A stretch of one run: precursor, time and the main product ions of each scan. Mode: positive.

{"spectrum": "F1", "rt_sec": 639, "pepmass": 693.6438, "msms": [[369.3524, 30], [370.3559, 90], [371.3589, 100], [372.3614, 46]]}

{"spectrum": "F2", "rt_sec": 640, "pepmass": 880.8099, "msms": [[577.5143, 3], [578.5175, 10], [579.5223, 23], [580.5262, 28], [581.5281, 18], [604.5366, 4], [605.5387, 14], [606.5406, 21], [607.5469, 13], [863.7872, 1], [880.8095, 100]]}

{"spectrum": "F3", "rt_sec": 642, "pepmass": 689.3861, "msms": [[147.1157, 5], [161.1348, 8], [189.1642, 5], [233.2272, 6], [243.2081, 10], [257.2295, 4], [259.2382, 7], [273.2560, 5], [287.2679, 8], [369.3495, 100], [370.3478, 5]]}

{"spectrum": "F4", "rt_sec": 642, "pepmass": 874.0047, "msms": [[573.5010, 10], [574.4960, 22], [574.5944, 41], [575.5028, 75], [576.5060, 100], [577.5164, 39], [599.4954, 20], [600.5093, 68], [600.6088, 7], [601.5147, 47], [602.5220, 17], [856.7414, 39], [856.8058, 11], [856.8611, 9]]}

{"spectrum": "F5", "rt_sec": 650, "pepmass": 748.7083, "msms": [[83.0867, 7], [100.1129, 100], [319.1944, 31], [320.1963, 22], [338.2129, 6], [369.3520, 47], [370.3534, 44], [379.2143, 9], [380.2124, 10]]}

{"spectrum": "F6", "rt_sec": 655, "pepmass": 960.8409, "msms": [[415.3569, 4], [441.3741, 3], [645.5213, 8], [673.5161, 10], [737.6426, 64], [943.8091, 30], [960.8353, 100]]}

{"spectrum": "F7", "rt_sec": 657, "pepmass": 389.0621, "msms": [[116.9684, 29], [195.0364, 100], [371.0549, 18], [389.0635, 7]]}

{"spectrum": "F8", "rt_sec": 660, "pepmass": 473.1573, "msms": [[116.9687, 16], [195.0355, 79], [237.0830, 100], [279.0938, 12], [473.1575, 20]]}

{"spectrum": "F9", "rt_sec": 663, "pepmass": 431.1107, "msms": [[116.9685, 16], [195.0363, 67], [237.0835, 100], [431.1108, 9]]}

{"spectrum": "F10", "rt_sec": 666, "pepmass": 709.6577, "msms": [[59.0625, 43], [369.3556, 3], [709.6585, 100]]}

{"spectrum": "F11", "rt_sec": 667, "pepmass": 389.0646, "msms": [[116.9683, 27], [195.0367, 100], [371.0542, 23], [389.0648, 8]]}

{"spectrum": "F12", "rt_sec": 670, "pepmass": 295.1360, "msms": [[116.9686, 51], [134.9790, 7], [195.0361, 100], [237.0830, 99], [295.1364, 5]]}

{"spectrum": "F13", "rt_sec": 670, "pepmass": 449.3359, "msms": [[59.0631, 73], [116.9648, 6], [195.0398, 38], [253.1417, 5], [254.9976, 5], [449.3413, 100]]}

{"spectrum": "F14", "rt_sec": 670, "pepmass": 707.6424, "msms": [[59.0635, 27], [369.3640, 3], [690.6499, 2], [690.7501, 6], [707.6365, 100]]}

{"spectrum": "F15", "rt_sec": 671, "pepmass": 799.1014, "msms": [[217.0182, 70], [393.0346, 5], [411.0477, 100], [605.0767, 28], [799.1058, 12]]}

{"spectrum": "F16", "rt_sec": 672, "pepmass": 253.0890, "msms": [[59.0635, 43], [116.9685, 71], [134.9788, 6], [195.0366, 100], [253.0892, 12]]}

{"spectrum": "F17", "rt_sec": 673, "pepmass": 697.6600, "msms": [[59.0630, 51], [397.3807, 27], [398.3873, 38], [580.5323, 3], [582.5443, 7], [697.6597, 100]]}

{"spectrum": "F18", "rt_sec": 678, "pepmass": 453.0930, "msms": [[217.0181, 30], [259.0657, 100], [453.0942, 32]]}

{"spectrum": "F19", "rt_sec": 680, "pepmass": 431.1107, "msms": [[116.9687, 14], [195.0358, 63], [237.0826, 100], [431.1114, 9]]}

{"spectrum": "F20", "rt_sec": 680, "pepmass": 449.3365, "msms": [[59.0630, 100], [116.9675, 4], [195.0362, 17], [196.0389, 11], [197.0427, 9], [255.0026, 6], [255.0854, 7], [388.9216, 6], [388.9509, 4], [449.3391, 94]]}

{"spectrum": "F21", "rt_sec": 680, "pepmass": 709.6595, "msms": [[59.0621, 100], [89.0576, 16], [177.1030, 10], [369.3573, 18], [700.9092, 25]]}

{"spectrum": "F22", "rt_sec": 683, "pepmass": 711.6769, "msms": [[59.0630, 56], [369.3450, 12], [370.3540, 2], [711.6745, 100]]}

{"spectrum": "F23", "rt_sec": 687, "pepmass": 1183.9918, "msms": [[429.3719, 77], [445.3676, 24], [1183.9891, 100]]}

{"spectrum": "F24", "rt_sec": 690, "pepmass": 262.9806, "msms": [[82.9986, 8], [98.9790, 7], [101.0097, 8], [101.9509, 22], [104.9930, 66], [116.9668, 6], [142.9783, 13], [143.0182, 8], [143.0561, 9], [162.0068, 16], [180.9776, 13], [195.0357, 9], [203.0754, 8], [262.9818, 100]]}

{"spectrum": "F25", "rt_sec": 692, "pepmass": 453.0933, "msms": [[217.0181, 31], [259.0649, 100], [453.0944, 31]]}

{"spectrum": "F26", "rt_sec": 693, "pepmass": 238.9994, "msms": [[59.0517, 6], [77.0413, 5], [88.9383, 6], [105.0342, 35], [116.9685, 56], [117.0937, 6], [117.9720, 19], [163.0756, 57], [180.9778, 6], [195.0356, 6], [196.0378, 20], [197.0418, 51], [221.2009, 4], [239.0005, 100]]}

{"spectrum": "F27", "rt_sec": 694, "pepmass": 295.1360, "msms": [[116.9687, 53], [134.9785, 6], [195.0365, 96], [237.0835, 100], [295.1368, 4]]}

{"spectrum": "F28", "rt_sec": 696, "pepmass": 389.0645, "msms": [[116.9682, 28], [195.0363, 100], [371.0536, 21], [389.0643, 7]]}

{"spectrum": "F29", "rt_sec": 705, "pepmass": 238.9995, "msms": [[59.0525, 7], [77.0406, 3], [80.9492, 4], [105.0340, 23], [116.9683, 49], [117.9722, 16], [134.9798, 4], [160.9884, 3], [163.0752, 46], [180.9788, 7], [195.0346, 3], [196.0402, 18], [197.0417, 44], [239.0003, 100]]}

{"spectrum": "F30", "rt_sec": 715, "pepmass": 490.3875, "msms": [[100.1129, 45], [116.9672, 5], [195.0372, 45], [196.0393, 25], [237.0835, 65], [238.0866, 81], [254.0929, 5], [295.1369, 8], [296.1385, 17], [432.1168, 12], [455.3352, 11], [473.2730, 4], [473.2984, 7], [490.3886, 100]]}

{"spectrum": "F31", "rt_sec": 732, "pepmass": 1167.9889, "msms": [[429.3717, 100], [445.3665, 31], [503.4199, 4], [1167.9900, 81]]}

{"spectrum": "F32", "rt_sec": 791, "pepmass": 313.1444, "msms": [[59.0629, 6], [91.0555, 89], [105.0297, 6], [149.0236, 100], [205.0855, 22], [226.9881, 5], [269.0355, 9], [296.1923, 8], [313.1408, 31]]}

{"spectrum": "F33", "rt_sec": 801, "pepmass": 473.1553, "msms": [[116.9683, 16], [195.0364, 81], [237.0836, 100], [279.0937, 12], [473.1619, 24]]}

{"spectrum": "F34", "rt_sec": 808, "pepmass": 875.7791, "msms": [[59.0635, 2], [575.4993, 8], [576.5091, 13], [577.5187, 5], [578.5222, 9], [601.5152, 6], [602.5212, 11], [603.5232, 1], [604.5411, 2], [858.7576, 3], [858.8063, 1], [875.7842, 100]]}

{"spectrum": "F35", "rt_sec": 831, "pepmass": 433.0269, "msms": [[195.0367, 20], [196.0392, 6], [197.0424, 4], [217.0167, 12], [237.0832, 6], [238.0841, 8], [238.9999, 100], [239.0876, 13], [262.9829, 5], [314.9846, 9], [345.0574, 6], [372.9405, 5], [372.9974, 5], [433.0264, 38]]}

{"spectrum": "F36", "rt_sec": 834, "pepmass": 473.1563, "msms": [[116.9680, 16], [134.9786, 4], [195.0362, 80], [237.0831, 100], [279.0966, 9], [473.1578, 19]]}

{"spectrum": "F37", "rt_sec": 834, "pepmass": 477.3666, "msms": [[59.0638, 80], [195.0350, 25], [217.0237, 15], [220.9694, 5], [238.9946, 6], [313.0381, 9], [315.1608, 6], [334.9485, 7], [345.1097, 8], [372.9799, 13], [395.2856, 8], [417.0505, 16], [460.2797, 21], [477.3705, 100]]}

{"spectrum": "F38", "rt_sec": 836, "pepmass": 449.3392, "msms": [[59.0634, 83], [195.0361, 12], [197.0399, 5], [238.9969, 4], [253.0924, 5], [255.1050, 5], [359.2009, 4], [361.0323, 6], [387.0948, 3], [388.9728, 4], [449.3344, 100]]}

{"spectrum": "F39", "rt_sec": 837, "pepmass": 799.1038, "msms": [[217.0178, 53], [411.0450, 100], [587.0582, 5], [605.0735, 31], [799.1001, 19]]}

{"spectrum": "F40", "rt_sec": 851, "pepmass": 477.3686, "msms": [[59.0633, 50], [195.0378, 17], [217.0183, 4], [238.9983, 3], [259.0715, 5], [263.0190, 3], [283.2231, 8], [313.0190, 3], [314.9834, 6], [356.9996, 3], [416.9719, 3], [417.0526, 19], [460.2785, 15], [477.3649, 100]]}

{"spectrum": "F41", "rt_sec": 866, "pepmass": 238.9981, "msms": [[59.0510, 8], [77.0405, 5], [88.9366, 6], [89.0598, 4], [105.0348, 27], [116.9680, 53], [117.9715, 17], [160.9870, 6], [163.0755, 49], [180.9787, 12], [195.0362, 4], [196.0407, 25], [197.0404, 54], [238.9995, 100]]}

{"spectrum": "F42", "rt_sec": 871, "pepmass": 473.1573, "msms": [[116.9681, 15], [195.0361, 81], [237.0833, 100], [279.0934, 11], [473.1574, 20]]}

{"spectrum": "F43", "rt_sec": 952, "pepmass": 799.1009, "msms": [[217.0178, 56], [411.0447, 100], [587.0582, 6], [605.0730, 30], [799.1011, 19]]}

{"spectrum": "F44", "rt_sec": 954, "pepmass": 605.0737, "msms": [[217.0176, 100], [411.0465, 85], [605.0709, 11]]}

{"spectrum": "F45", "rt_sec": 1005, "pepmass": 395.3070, "msms": [[59.0633, 28], [140.9866, 7], [148.8893, 6], [195.0367, 9], [201.0445, 62], [226.9887, 5], [232.9826, 26], [233.9846, 6], [250.9946, 7], [269.0349, 8], [293.0019, 7], [294.0130, 7], [335.0504, 37], [395.3103, 100]]}

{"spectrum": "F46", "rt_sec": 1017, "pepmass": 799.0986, "msms": [[217.0178, 61], [411.0465, 100], [587.0546, 8], [605.0744, 32], [799.1014, 19]]}

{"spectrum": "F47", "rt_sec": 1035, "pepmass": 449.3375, "msms": [[59.0632, 87], [195.0360, 8], [232.9837, 4], [254.0948, 4], [254.9765, 4], [373.0634, 4], [389.1528, 4], [449.3381, 100]]}

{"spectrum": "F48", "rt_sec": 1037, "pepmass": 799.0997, "msms": [[217.0179, 60], [411.0456, 100], [587.0543, 7], [605.0740, 29], [799.0978, 18]]}

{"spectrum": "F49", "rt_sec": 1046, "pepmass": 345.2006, "msms": [[59.0627, 24], [104.9927, 25], [180.9779, 9], [181.0147, 29], [199.0259, 13], [225.0071, 6], [241.0675, 4], [262.9817, 100], [263.0156, 7], [285.0592, 5], [328.0798, 57], [328.2042, 5], [345.1990, 20]]}

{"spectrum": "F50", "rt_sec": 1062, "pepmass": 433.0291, "msms": [[195.0360, 23], [196.0380, 13], [217.0171, 21], [237.0810, 16], [238.0851, 16], [239.0004, 100], [239.0860, 20], [262.9807, 12], [263.0546, 21], [269.0004, 13], [314.9850, 31], [345.0580, 23], [414.9564, 14], [433.0249, 42]]}

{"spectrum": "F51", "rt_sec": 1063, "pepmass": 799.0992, "msms": [[217.0178, 66], [393.0328, 4], [411.0455, 100], [587.0507, 13], [605.0734, 33], [799.0993, 21]]}

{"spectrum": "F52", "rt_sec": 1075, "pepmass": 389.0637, "msms": [[116.9686, 29], [134.9790, 4], [195.0364, 100], [371.0548, 20], [389.0654, 7]]}

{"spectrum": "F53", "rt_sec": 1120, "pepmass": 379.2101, "msms": [[149.0240, 8], [154.9329, 8], [172.9442, 7], [196.9435, 11], [214.9538, 100], [232.9642, 8], [256.9639, 27], [257.0026, 13], [257.9666, 4], [258.9640, 34], [274.9775, 5], [275.0103, 8], [276.9742, 4], [318.9986, 8]]}

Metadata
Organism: Homo sapiens
Study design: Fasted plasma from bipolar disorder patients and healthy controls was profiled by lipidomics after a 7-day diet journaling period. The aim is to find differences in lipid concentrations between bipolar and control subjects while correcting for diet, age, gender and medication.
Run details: method: positive mode QTOF; material: fasted plasma; clinical group: bipolar disorder (type I)
Dataset: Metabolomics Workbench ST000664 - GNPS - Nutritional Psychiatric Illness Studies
